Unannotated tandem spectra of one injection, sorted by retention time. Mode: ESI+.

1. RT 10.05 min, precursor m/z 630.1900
207.0361[8.2]
223.0101[28.4]
224.0242[17.1]
225.0313[21.2]
241.0855[4.3]
355.0344[12.6]
355.9980[11.1]
357.0101[42.3]
370.9771[38.9]
372.0195[31.0]
372.9813[100.0]
391.0887[5.0]
431.0128[7.7]
445.0847[13.0]
446.0581[11.9]
447.0544[51.4]
594.2699[10.0]
595.1074[36.4]
611.7586[6.2]
612.8632[8.5]

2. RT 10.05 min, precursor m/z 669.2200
237.0072[16.7]
276.8650[14.3]
291.2404[14.3]
310.1780[18.9]
321.3887[11.7]
336.1939[10.5]
357.2420[25.6]
399.0068[16.0]
413.0825[18.1]
433.2566[26.5]
444.8682[13.5]
447.1008[45.6]
465.3133[13.5]
486.9877[100.0]
516.8403[11.0]
529.4958[20.1]
548.4606[25.0]
551.5779[13.4]
564.4051[11.1]
570.5735[54.5]
571.5997[31.6]
573.5886[11.5]
623.3004[10.0]
639.1707[20.9]
649.8369[10.7]
651.0275[10.9]
652.0422[47.5]
653.1146[15.8]

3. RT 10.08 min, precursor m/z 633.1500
223.2722[2.2]
226.1582[0.6]
312.1546[2.5]
321.3503[1.4]
357.1448[1.5]
360.2037[1.4]
372.2043[1.3]
375.1422[2.6]
431.2593[1.0]
433.3951[2.0]
446.9946[2.6]
448.1045[0.6]
450.1533[2.3]
495.1070[0.8]
505.3271[0.6]
513.2111[0.9]
518.3412[13.2]
529.4174[1.9]
541.3582[0.9]
548.9151[0.9]
557.3907[1.0]
571.5057[0.6]
587.4438[1.7]
597.2872[1.6]
598.0387[1.3]
614.6116[1.1]
615.4907[2.4]
633.1465[100.0]

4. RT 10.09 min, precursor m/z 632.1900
207.0828[6.6]
208.9140[10.2]
223.1870[28.0]
224.0988[22.4]
225.0832[32.4]
227.1451[9.1]
355.0642[13.3]
357.0963[39.4]
358.1397[12.2]
359.2079[31.4]
370.9887[26.7]
372.0054[34.8]
373.1228[100.0]
374.1328[52.8]
375.1416[58.4]
392.1898[4.6]
411.1661[6.7]
433.0315[7.8]
445.0329[9.7]
446.0421[9.8]
447.1199[37.4]
448.1851[15.1]
449.1167[39.6]
559.5978[13.0]
596.1314[8.5]
597.0871[61.7]
614.8891[28.2]
621.1280[7.5]

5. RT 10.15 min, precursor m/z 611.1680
195.0760[11.7]
309.2880[16.1]
329.1896[8.9]
338.2543[9.1]
347.0233[11.5]
355.0699[63.6]
356.0205[100.0]
372.2328[8.8]
373.1707[19.9]
374.2088[8.9]
398.2119[10.2]
419.6865[48.1]
425.1509[25.0]
464.7862[12.3]
474.9873[11.4]
525.9809[10.5]
532.5109[21.2]
535.3157[17.1]
537.2354[12.9]
550.9659[15.2]
552.9909[34.1]
555.1795[10.8]
563.1741[20.2]
565.3575[20.9]
583.9420[14.1]
594.6125[25.2]
596.0052[7.7]
597.3542[53.4]

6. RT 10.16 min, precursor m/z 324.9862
96.1327[5.9]
98.9970[11.9]
109.0768[15.0]
132.9799[16.1]
137.0582[16.9]
153.0732[6.2]
164.0706[6.5]
166.0673[14.9]
182.9748[22.7]
184.0858[24.2]
199.1672[14.1]
209.0675[48.8]
211.0452[6.2]
217.9104[8.2]
233.2492[11.4]
236.7401[6.2]
247.1722[26.5]
264.1625[9.4]
265.0331[13.9]
267.1147[27.0]
279.1866[40.1]
280.9643[13.4]
283.0945[11.6]
289.0353[11.3]
293.2582[11.1]
305.9252[15.6]
307.1526[100.0]
308.1808[13.8]

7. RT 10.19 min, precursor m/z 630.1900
207.0321[10.9]
208.8949[6.2]
223.0690[34.8]
224.1714[17.0]
224.9989[28.1]
297.1026[7.4]
355.1018[25.1]
356.1709[17.2]
357.0842[45.8]
371.1225[50.2]
372.1670[31.8]
373.0864[100.0]
431.1286[4.6]
445.2130[10.4]
446.2061[26.8]
447.1419[47.2]
521.0772[6.8]
593.7295[6.1]
595.1293[52.5]
612.7531[15.1]
613.4204[7.0]

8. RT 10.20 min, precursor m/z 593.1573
355.0552[100.0]
371.1057[7.4]
577.0087[10.4]
584.9199[12.2]

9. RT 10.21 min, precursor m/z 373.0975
266.9987[9.5]
268.9962[36.7]
283.0489[6.7]
285.0106[25.2]
286.0103[15.1]
287.0071[81.7]
301.0594[4.6]
357.0677[100.0]

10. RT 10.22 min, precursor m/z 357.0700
266.9991[7.9]
267.9679[4.6]
268.0002[7.3]
268.9962[25.6]
285.0101[18.0]
286.0101[15.8]
287.0071[55.8]
316.8583[9.9]
326.8536[5.4]
341.0365[2.7]
357.0680[100.0]

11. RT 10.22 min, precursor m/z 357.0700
267.0119[13.5]
267.8881[22.5]
268.9448[100.0]
269.9439[4.2]
270.9937[7.0]
285.0243[8.9]
285.8635[6.7]
286.9136[50.6]
340.9848[8.8]

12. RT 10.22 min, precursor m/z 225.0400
207.0303[6.8]
209.0289[100.0]
211.0083[23.7]

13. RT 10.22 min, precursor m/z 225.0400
207.0459[7.2]
208.8985[100.0]
210.9589[18.2]

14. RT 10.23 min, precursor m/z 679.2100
225.2429[8.2]
295.2932[8.2]
335.1776[21.0]
345.3481[9.5]
350.7684[36.9]
355.1333[7.2]
360.0953[6.6]
364.0589[13.1]
379.1490[16.3]
461.1540[7.2]
505.4116[8.2]
541.2560[7.9]
552.0229[9.3]
565.2280[18.5]
575.3651[8.3]
584.4134[7.5]
617.5893[20.5]
618.4313[10.2]
619.1666[8.0]
621.2439[11.7]
623.5471[13.5]
628.2782[11.6]
635.4168[7.5]
643.1486[9.7]
652.4930[7.6]
661.4371[100.0]
662.4887[83.6]
663.2169[40.2]

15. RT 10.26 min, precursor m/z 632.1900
206.7810[9.5]
223.1076[21.3]
224.8976[40.4]
225.9367[15.8]
227.0057[24.5]
246.1362[9.7]
297.1328[14.5]
299.0575[8.6]
356.1237[16.6]
357.0787[61.8]
358.0262[23.4]
359.0408[12.2]
371.0805[22.8]
372.0872[19.1]
373.0675[100.0]
374.0322[63.9]
375.1470[97.7]
390.1352[7.6]
430.1319[10.6]
431.0354[8.6]
447.1467[43.0]
448.1223[14.2]
449.1862[39.6]
533.5953[6.1]
596.5292[15.4]
597.1910[40.3]
613.7222[13.5]
615.0146[33.8]

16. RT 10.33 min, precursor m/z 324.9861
97.1060[7.7]
123.0322[11.8]
123.8554[7.9]
139.1252[10.5]
168.1557[8.1]
179.1787[7.2]
181.0789[11.3]
187.0758[13.7]
193.1572[19.7]
201.0013[12.5]
206.0857[12.5]
223.2130[12.6]
237.1200[12.7]
247.2513[13.6]
252.9629[13.8]
264.2409[19.0]
265.1259[21.8]
267.0235[26.2]
271.0306[8.5]
279.1884[23.8]
282.1932[16.3]
283.8199[8.9]
289.0837[35.6]
291.2650[8.8]
301.8872[9.1]
306.1851[47.7]
307.1783[100.0]
309.2766[18.0]

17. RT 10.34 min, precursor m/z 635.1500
190.1386[8.3]
276.1298[6.4]
293.2366[15.1]
308.9986[6.3]
319.2005[9.2]
322.2622[6.0]
328.9801[32.6]
417.2657[10.0]
432.8629[14.4]
461.3143[30.3]
505.1444[7.6]
512.7897[10.4]
514.9628[10.0]
519.9235[17.8]
524.2570[7.7]
544.5503[6.6]
549.9658[12.3]
563.3164[13.6]
572.4694[10.5]
575.3899[13.8]
577.4720[10.5]
588.4472[18.3]
594.2574[20.5]
605.4898[8.6]
616.6887[39.3]
617.4865[100.0]
618.4594[84.4]
620.0891[12.1]

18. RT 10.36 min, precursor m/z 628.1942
207.1139[6.9]
223.0347[31.7]
225.1202[6.4]
355.0983[43.8]
371.0622[100.0]
429.0993[4.5]
445.1336[39.9]
550.6295[6.9]
592.9944[36.7]
610.8710[13.1]

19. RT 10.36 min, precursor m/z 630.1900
207.0670[14.7]
223.0002[27.3]
223.9892[9.2]
225.0148[12.3]
272.0105[4.1]
355.1548[18.9]
356.2122[10.5]
357.1158[47.8]
370.0927[4.5]
371.0566[35.4]
372.1904[22.7]
373.1620[100.0]
377.4452[6.6]
395.2828[4.0]
445.2331[16.3]
446.1270[13.9]
447.2100[38.6]
581.1523[8.3]
593.3571[8.3]
594.2147[4.5]
595.1169[44.7]
611.9833[10.7]
612.9908[9.9]

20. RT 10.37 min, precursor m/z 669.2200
271.0965[34.2]
295.2039[19.7]
297.1373[14.7]
307.0259[18.6]
378.1924[13.8]
379.3997[27.7]
405.2909[22.7]
413.3078[27.1]
423.3636[19.3]
457.2824[46.5]
521.3221[38.0]
538.0531[14.8]
550.7115[14.7]
558.2281[19.0]
560.9959[14.1]
565.4224[36.0]
567.5394[26.3]
570.3639[23.6]
571.5651[26.9]
577.3769[29.6]
585.4205[38.2]
601.2111[14.5]
610.7814[20.5]
618.6122[28.0]
623.5567[42.6]
649.7870[16.7]
650.5936[100.0]
651.5883[89.6]

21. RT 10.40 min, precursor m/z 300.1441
106.0891[6.4]
120.9951[4.7]
137.0783[4.5]
141.0513[4.9]
149.0271[5.0]
168.0404[14.5]
174.1526[5.6]
181.9654[5.6]
193.0411[5.6]
193.7663[9.4]
209.1502[4.9]
212.0710[7.7]
216.0836[7.5]
224.0008[6.1]
230.2148[6.8]
240.0222[7.4]
240.9496[8.7]
256.1870[5.1]
257.1516[4.4]
258.1667[13.0]
264.2426[6.7]
265.2146[24.1]
266.1389[8.6]
282.1030[80.2]
283.0708[100.0]

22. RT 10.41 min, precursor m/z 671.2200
295.1299[22.6]
331.1548[25.1]
371.4069[16.7]
383.3394[23.1]
423.2261[34.8]
455.7972[53.2]
485.4019[17.6]
518.7791[19.4]
524.7230[18.5]
535.2046[15.9]
538.4828[23.3]
541.2830[29.0]
551.4390[46.6]
557.2198[29.3]
562.3337[49.8]
570.5562[35.5]
571.4017[44.9]
573.5269[100.0]
594.3470[26.8]
597.3082[30.6]
609.7492[38.7]
611.5163[26.0]
614.1548[26.9]
623.9269[51.8]
635.3988[30.7]
652.6597[23.8]
653.5003[63.4]
654.6019[75.1]

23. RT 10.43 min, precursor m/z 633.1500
255.2162[10.3]
311.1666[12.3]
355.2139[11.0]
368.2476[10.4]
371.2360[18.9]
470.3943[9.9]
496.0949[10.2]
503.6049[11.6]
513.4592[62.8]
531.3189[13.1]
545.3445[18.5]
555.8016[51.1]
556.5818[12.2]
558.2176[11.4]
559.1985[12.3]
560.9399[12.3]
562.3447[13.2]
570.6124[14.1]
571.4740[13.0]
573.3027[68.8]
575.3109[12.3]
587.4711[10.1]
596.8262[17.2]
610.2698[37.8]
614.3094[21.8]
615.3934[40.8]
616.1797[17.5]
633.1552[100.0]

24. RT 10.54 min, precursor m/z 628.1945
206.9167[4.1]
223.0044[35.8]
225.1891[6.3]
240.7825[4.7]
267.9866[7.3]
269.9727[9.1]
297.0563[4.8]
354.9670[34.4]
370.9891[100.0]
389.0612[5.6]
415.3359[14.4]
429.0770[6.3]
444.4562[5.5]
445.1003[56.8]
530.4968[4.2]
591.0142[4.2]
593.0561[38.3]
609.4874[4.5]
610.3892[20.8]
611.2778[21.8]

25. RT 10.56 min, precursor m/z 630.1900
223.1674[12.4]
225.0235[25.5]
265.2868[12.5]
315.1906[17.7]
355.0544[30.7]
357.0482[24.0]
358.8374[13.8]
371.0153[44.6]
372.0979[38.4]
373.0538[100.0]
377.2889[28.4]
394.9426[22.2]
445.4642[15.6]
446.3237[13.6]
447.0826[30.9]
486.7620[28.2]
489.0036[11.4]
532.5262[40.3]
541.0331[10.8]
556.2661[12.5]
572.2945[12.6]
593.2829[12.1]
594.1938[12.6]
595.2210[26.2]
600.4630[15.9]
611.4126[39.1]
612.3702[61.9]
613.1655[30.1]

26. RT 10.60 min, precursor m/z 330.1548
73.0676[5.8]
124.0798[4.2]
136.8496[7.0]
145.0733[12.1]
169.1103[6.0]
183.1034[6.7]
186.0503[57.0]
187.0781[6.1]
207.1015[100.0]
228.2208[4.5]
254.0444[4.1]
256.2755[10.6]
268.3355[33.6]
269.2747[14.0]
270.3000[8.1]
271.2319[4.1]
272.3293[7.5]
295.2433[5.6]
302.7882[12.9]
311.3445[11.0]
312.2725[20.2]
313.2176[25.6]

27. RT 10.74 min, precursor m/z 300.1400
95.0251[5.5]
126.9363[6.1]
160.1302[6.9]
168.1496[12.3]
169.1071[30.6]
211.1533[8.7]
215.1543[6.0]
226.0817[7.5]
240.0133[4.7]
243.1092[10.3]
244.1755[6.2]
254.1847[23.0]
257.1618[9.9]
258.0963[21.4]
258.9022[5.0]
264.1366[10.5]
265.1209[6.0]
272.1417[6.7]
282.0409[54.4]
283.2589[100.0]
291.0085[13.7]

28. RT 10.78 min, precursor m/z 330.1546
123.0903[4.1]
145.0630[10.5]
186.0909[43.7]
187.1613[6.9]
198.1571[4.4]
207.0938[100.0]
255.1898[5.1]
258.1204[10.3]
268.2652[35.2]
269.2979[8.5]
270.1869[8.3]
272.2262[9.4]
295.2233[5.4]
302.8104[11.8]
311.3451[15.3]
312.2465[21.7]
313.2870[13.6]
320.9120[4.2]

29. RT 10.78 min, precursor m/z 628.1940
102.0910[29.1]
109.0402[7.6]
133.0862[24.5]
151.8207[7.8]
177.1132[13.5]
179.0348[19.7]
200.0357[10.6]
211.9126[12.7]
227.9256[49.5]
229.9237[100.0]
237.9219[14.1]
239.9196[34.2]
244.1546[23.5]
261.0372[8.8]
267.9680[68.5]
269.9664[85.2]
316.8582[22.3]
318.8564[71.2]
320.8549[20.9]
326.2331[16.4]
328.8521[36.4]
356.8986[13.2]
358.8989[51.7]
385.2679[11.4]
449.8291[11.1]
582.3881[10.1]
610.4143[18.3]

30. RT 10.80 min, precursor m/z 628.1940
223.0701[41.3]
268.0012[31.9]
269.1626[9.2]
269.9991[52.6]
326.0769[21.4]
341.4047[8.8]
355.0782[34.4]
371.0609[100.0]
385.2252[22.9]
415.1479[43.8]
439.4533[22.5]
445.1101[40.9]
467.2838[14.5]
496.3573[9.9]
515.7629[9.8]
530.5062[16.0]
543.1682[11.8]
551.5942[8.8]
567.9100[14.9]
568.6411[8.9]
569.3978[10.8]
570.1446[10.8]
591.9002[30.0]
593.1219[21.7]
609.8187[16.4]
610.4713[42.6]
611.4587[61.1]
619.3798[8.7]

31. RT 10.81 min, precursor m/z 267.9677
103.0103[8.7]
109.1058[8.3]
111.1026[11.0]
123.1052[11.5]
124.9481[17.0]
126.0578[12.0]
128.9284[20.0]
141.0561[13.5]
145.0435[11.9]
149.0969[18.5]
150.0757[9.0]
175.9232[18.0]
178.1185[16.8]
183.1924[7.8]
196.0862[8.3]
204.0992[8.1]
207.1511[12.5]
208.0825[28.2]
210.2092[12.2]
211.1336[29.8]
212.1561[20.3]
226.0967[20.3]
232.0954[9.5]
240.2015[21.9]
240.9528[9.1]
250.2280[100.0]
251.1159[47.8]
258.9494[13.8]

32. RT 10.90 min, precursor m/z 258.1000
118.0947[5.8]
138.1065[4.7]
173.0980[8.0]
177.1793[12.5]
191.0252[4.1]
198.9897[36.8]
212.2283[5.0]
213.2246[4.7]
216.2066[16.0]
221.9976[4.1]
239.2014[6.7]
240.2525[22.4]
241.2489[100.0]

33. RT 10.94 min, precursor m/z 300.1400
80.9195[33.9]
103.0082[6.6]
135.0697[10.1]
147.1265[11.6]
151.0819[13.5]
156.1381[18.8]
169.0245[7.6]
173.0887[7.7]
177.1836[7.7]
181.1882[25.3]
186.1819[8.7]
190.0870[21.6]
207.9156[4.5]
211.1975[12.9]
212.2108[14.7]
220.2746[6.6]
223.1595[8.3]
226.1145[16.9]
236.1921[16.8]
240.0758[8.2]
242.0544[21.6]
254.2390[24.8]
258.0559[37.1]
264.1272[18.7]
268.1547[4.8]
269.2757[17.6]
282.2021[48.5]
283.1260[100.0]

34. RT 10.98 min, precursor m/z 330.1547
137.0195[4.4]
145.0761[11.0]
186.0246[44.3]
207.0589[100.0]
239.0764[4.1]
255.1723[4.4]
256.0924[4.5]
258.0777[10.3]
268.2599[42.7]
269.2670[12.8]
270.2720[7.6]
272.1291[6.2]
288.0775[5.0]
293.7676[5.2]
295.1115[4.3]
311.3271[18.2]
312.2746[22.4]
313.1247[20.4]

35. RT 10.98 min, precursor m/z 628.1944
102.0910[21.3]
133.0863[17.8]
179.0362[12.7]
184.1696[10.1]
211.9149[9.7]
227.9258[52.9]
229.9236[65.2]
237.9209[13.1]
239.9191[31.9]
244.1542[34.5]
264.2688[14.3]
267.9682[69.2]
269.9660[100.0]
302.1968[9.5]
316.8578[28.3]
318.8565[83.0]
320.8538[23.0]
326.2320[16.0]
326.8532[13.7]
328.8516[33.2]
330.8516[9.8]
356.9001[10.5]
358.8992[54.0]
360.8956[16.9]
385.2689[18.7]
498.7180[13.6]
582.3730[13.6]
610.4106[17.6]

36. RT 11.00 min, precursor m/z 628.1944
223.0398[49.5]
244.0929[20.3]
268.0309[42.7]
269.9854[85.1]
271.1389[12.1]
271.9996[15.5]
326.2776[24.0]
341.4195[21.7]
355.1616[44.5]
357.0468[14.9]
359.0090[39.1]
371.0374[93.4]
385.3180[15.9]
415.3084[50.1]
445.1901[54.5]
482.1476[12.5]
496.3538[13.5]
522.7043[28.6]
530.6251[15.0]
542.9837[18.2]
579.2405[14.9]
589.2206[26.3]
592.4879[18.9]
593.3055[61.9]
609.5750[34.1]
610.5037[100.0]
611.5748[84.1]
613.2652[12.6]

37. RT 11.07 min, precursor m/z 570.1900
371.2564[14.2]
372.1161[6.4]
373.1118[27.8]
505.0949[8.6]
519.8090[6.5]
521.0936[100.0]
552.6725[5.0]
553.5074[11.0]

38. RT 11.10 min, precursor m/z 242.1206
95.1062[7.6]
137.0300[8.6]
141.9399[10.3]
170.0708[5.4]
183.1372[14.7]
195.2257[4.3]
196.2049[7.0]
200.0346[32.0]
201.0056[16.6]
214.0001[5.9]
214.9057[4.3]
224.1212[100.0]
225.2238[27.4]

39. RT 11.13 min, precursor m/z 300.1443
108.0512[19.5]
128.1071[9.4]
162.8872[12.8]
168.0403[8.9]
199.0164[10.8]
213.0924[21.4]
224.0634[7.8]
240.2212[21.4]
258.9922[12.7]
260.0571[7.6]
264.2251[31.7]
265.1156[34.2]
282.2499[30.0]
283.1782[100.0]
300.1450[29.4]

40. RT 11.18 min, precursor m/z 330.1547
73.0916[5.5]
145.0881[16.4]
186.0520[34.0]
207.0894[100.0]
255.0420[6.0]
256.2325[4.3]
258.2521[7.5]
268.2997[20.0]
269.2437[9.1]
270.1944[4.2]
271.1665[4.3]
272.2351[9.7]
295.2105[5.5]
302.9767[4.8]
311.2978[8.1]
313.2542[15.1]
320.9873[4.7]

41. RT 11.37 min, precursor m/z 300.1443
127.0044[17.0]
131.0069[6.8]
137.0676[11.0]
157.9523[4.8]
165.1722[12.0]
169.9656[11.4]
219.0858[7.2]
226.1750[6.0]
227.2652[12.9]
233.8472[13.4]
240.1290[22.4]
240.9990[12.0]
242.2015[10.1]
258.1339[11.9]
264.2156[12.1]
282.2360[37.8]
283.2182[100.0]
283.9265[13.6]

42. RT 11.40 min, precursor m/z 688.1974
207.0263[6.7]
223.1209[4.8]
281.0985[11.3]
297.0320[5.4]
298.9987[6.3]
301.1913[4.6]
340.8691[11.0]
355.1004[32.2]
371.0915[21.4]
429.0335[100.0]
431.2140[5.5]
445.0165[39.2]
449.1349[4.0]
471.0856[5.0]
503.1147[22.8]
602.7642[5.2]
628.4456[6.8]
630.7064[5.4]
651.0614[12.0]
653.1071[4.3]
661.2456[5.6]
669.4177[14.1]
670.4289[18.5]
671.4246[36.1]
673.3400[4.4]

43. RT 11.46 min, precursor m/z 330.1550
145.1646[5.8]
186.0508[20.0]
196.9657[5.6]
207.0633[100.0]
253.0975[6.0]
255.1728[9.0]
256.1473[4.5]
258.0858[8.0]
268.2245[20.6]
272.1852[14.1]
288.9948[5.8]
302.9639[6.0]
311.3344[9.4]
312.2282[18.6]
313.1401[15.7]

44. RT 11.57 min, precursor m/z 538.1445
138.9929[17.0]
140.9910[13.4]
179.0353[27.2]
181.0338[16.5]
211.9124[6.9]
227.9257[58.0]
229.9239[98.1]
231.9216[12.0]
237.9208[24.0]
239.9193[43.3]
267.9685[58.9]
268.9713[8.2]
269.9663[100.0]
270.9662[4.9]
271.9633[13.1]
358.8995[18.2]
360.8982[7.4]
407.7888[28.5]
409.7871[34.4]
417.7858[14.1]
419.7842[15.1]
447.8315[29.3]
448.8325[5.9]
449.8295[29.6]
480.7126[7.9]
497.7223[4.6]
498.7195[48.9]
508.7164[19.5]

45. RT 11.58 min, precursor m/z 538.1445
268.2224[4.5]
269.9523[9.3]
281.0280[5.7]
297.0617[4.4]
299.0793[6.9]
431.1404[10.4]
477.4140[5.9]
478.3177[7.3]
479.0481[5.4]
480.2468[7.8]
497.0294[5.9]
504.9920[7.2]
518.7574[5.5]
519.4802[6.5]
520.8914[100.0]
521.5741[9.9]
529.1417[11.5]

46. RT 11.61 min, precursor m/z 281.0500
104.9464[21.6]
117.0708[4.1]
123.0442[9.9]
150.0323[5.4]
151.0230[9.2]
153.1265[7.9]
165.1143[6.8]
194.0872[4.0]
194.9743[9.6]
206.0950[46.8]
207.0482[55.4]
218.0395[15.5]
219.2450[5.5]
221.2125[21.0]
236.1989[8.2]
237.1489[22.1]
245.2240[22.4]
253.1989[8.2]
262.2437[24.8]
263.1436[100.0]
264.1738[6.4]
267.0312[9.7]

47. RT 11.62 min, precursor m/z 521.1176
223.0651[6.7]
229.9242[11.0]
239.9066[13.9]
249.9030[4.4]
281.0516[7.1]
318.8943[4.2]
336.9127[19.0]
354.9233[100.0]
357.1467[5.9]
364.9186[18.8]
409.7917[4.1]
422.9507[4.1]
433.0279[8.1]
434.9862[5.0]
471.0099[4.5]

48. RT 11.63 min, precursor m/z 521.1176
206.9751[7.6]
223.0287[51.5]
224.9115[12.1]
280.9656[100.0]
293.1423[4.6]
297.0294[29.3]
298.9318[46.2]
357.1810[5.1]
461.1639[14.0]
462.4473[4.0]
463.1211[6.8]
475.2813[4.8]
479.3951[4.6]
480.0824[4.9]
484.9106[4.0]
488.8505[6.5]
502.3930[25.2]
503.1974[86.1]
504.1878[22.6]
505.0362[7.4]
512.4036[4.5]

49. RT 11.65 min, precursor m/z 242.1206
71.0437[4.4]
105.9823[12.1]
115.9314[4.6]
123.1281[8.6]
128.1082[11.0]
131.0630[4.1]
135.1152[11.9]
139.0891[8.4]
159.0091[7.6]
167.9265[11.9]
171.2187[7.6]
182.1017[51.5]
182.8348[11.3]
184.0266[4.5]
188.0069[7.8]
195.1911[4.2]
199.1077[15.2]
200.1864[23.0]
200.8889[18.0]
223.1789[25.2]
224.1657[100.0]
225.1750[54.1]

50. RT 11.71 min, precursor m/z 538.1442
138.9927[17.2]
150.8480[10.2]
158.1564[9.1]
179.0362[21.3]
179.0994[10.6]
181.0318[14.7]
182.1138[9.2]
207.8935[8.7]
209.1904[8.6]
227.9255[55.7]
228.8751[8.8]
229.9237[100.0]
237.9206[16.9]
239.9191[38.0]
267.9681[54.3]
269.9663[89.3]
271.9635[11.9]
281.0525[19.0]
299.0607[12.7]
337.0890[9.9]
358.8990[17.0]
407.7870[22.2]
409.7891[40.2]
449.8308[40.0]
498.7216[48.9]

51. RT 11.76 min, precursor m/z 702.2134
149.0451[9.9]
223.0640[28.0]
225.0430[9.6]
266.9993[10.1]
281.0513[22.9]
285.0101[20.5]
297.0845[4.9]
299.0624[25.3]
341.0181[32.7]
355.0703[100.0]
359.0286[27.7]
371.1021[5.1]
429.0893[16.0]

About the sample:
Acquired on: LTQ Velos ETD
This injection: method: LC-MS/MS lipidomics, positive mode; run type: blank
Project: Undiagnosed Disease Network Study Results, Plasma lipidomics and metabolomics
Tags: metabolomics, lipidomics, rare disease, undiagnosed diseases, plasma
